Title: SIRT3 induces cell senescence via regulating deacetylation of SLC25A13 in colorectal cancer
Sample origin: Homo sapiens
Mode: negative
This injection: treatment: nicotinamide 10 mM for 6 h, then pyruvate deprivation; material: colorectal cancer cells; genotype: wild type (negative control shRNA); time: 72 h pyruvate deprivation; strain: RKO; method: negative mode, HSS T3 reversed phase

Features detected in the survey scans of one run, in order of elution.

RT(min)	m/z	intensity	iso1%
1.83	339.0218	2.4e5	-
1.83	435.0039	2.3e5	-
1.83	292.9651	2.3e5	-
1.83	293.9729	2.1e5	-
1.83	179.0057	1.9e5	-
1.83	259.0561	1.8e5	-
1.84	132.8659	4.9e5	-
1.84	287.0523	3.7e5	-
1.84	357.0326	2.7e5	-
1.84	422.9518	2.7e5	-
1.84	136.8611	1.7e5	-
1.86	245.0765	1.7e6	15
1.86	127.0130	1.5e6	-
1.86	647.0615	1.2e6	19
1.86	346.1239	4.5e5	-
1.86	146.0262	4.3e5	-
1.86	119.0330	4.1e5	-
1.86	134.8630	3.5e5	-
1.86	187.8593	3.3e5	-
1.86	568.0986	2.3e5	-
1.86	452.0693	1.7e5	-
1.87	631.1126	5.0e5	-
1.87	412.9962	3.9e5	-
1.87	96.8357	2.9e5	-
1.87	653.0939	2.0e5	-
1.87	126.0177	1.9e5	-
1.87	355.0171	1.9e5	-
1.87	930.1053	1.8e5	-
1.89	129.0367	1.4e6	-
1.89	201.8004	6.6e5	-
1.89	421.9437	2.6e5	-
1.89	374.1187	2.1e5	-
1.89	483.8683	1.9e5	-
1.89	485.8649	1.7e5	-
1.91	291.0822	1.6e6	17
1.91	567.0954	9.1e5	-
1.91	193.8139	3.8e5	-
1.91	474.0509	3.7e5	-
1.91	244.0580	2.4e5	-
1.91	343.0534	1.8e5	-
1.91	122.0309	1.7e5	-
1.92	333.0563	4.8e5	-
1.92	394.0848	3.0e5	-
1.92	163.0230	2.3e5	-
1.92	255.8207	2.1e5	-
1.92	183.0394	2.1e5	-
1.92	173.1165	1.6e5	-
1.94	630.1095	2.2e6	-
1.94	306.0567	2.1e6	-
1.94	147.0280	1.3e6	-
1.94	311.0482	1.2e6	13
1.94	301.0195	8.1e5	-
1.94	341.0375	7.7e5	-
1.94	652.0916	6.7e5	-
1.94	372.1030	4.1e5	-
1.94	174.0390	3.5e5	-
1.94	360.0509	3.3e5	-
1.94	487.1299	3.2e5	-
1.94	387.9832	2.5e5	-
1.94	363.0197	1.8e5	-
1.94	379.0354	1.7e5	-
1.94	327.0224	1.6e5	-
1.95	153.0286	1.9e6	4
1.95	670.0888	3.5e5	-
1.95	427.0236	2.5e5	-
1.95	572.1255	2.2e5	-
1.97	590.1224	4.0e5	-
1.97	89.0193	2.7e5	-
1.97	328.0387	2.7e5	-
1.97	109.0388	2.1e5	-
1.97	180.9713	2.1e5	-
1.97	337.0535	1.9e5	-
1.97	142.9732	1.9e5	-
1.97	286.8801	1.8e5	-
1.97	448.0024	1.8e5	-
1.97	248.0763	1.7e5	-
1.97	204.0861	1.7e5	-
1.97	872.1217	1.7e5	-
1.97	115.0130	1.6e5	-
1.99	122.0228	1.2e6	-
1.99	142.0491	8.7e5	-
1.99	166.0491	8.1e5	-
1.99	363.9904	2.4e5	-
1.99	307.0599	2.4e5	-
1.99	448.0158	2.2e5	-
1.99	524.9368	2.2e5	-
2.00	117.0174	1.8e6	-
2.00	121.0276	1.5e6	-
2.00	91.0018	1.3e6	-
2.00	129.0174	1.1e6	-
2.00	131.0331	1.0e6	-
2.00	143.0694	2.1e5	-
2.00	215.1273	1.7e5	-
2.02	426.0206	2.0e6	-
2.02	129.0367	1.8e6	-
2.02	613.1368	1.5e6	25
2.02	413.0343	2.7e5	-
2.02	957.1174	2.2e5	30
2.02	366.0302	2.0e5	-
2.04	102.9549	8.4e5	-
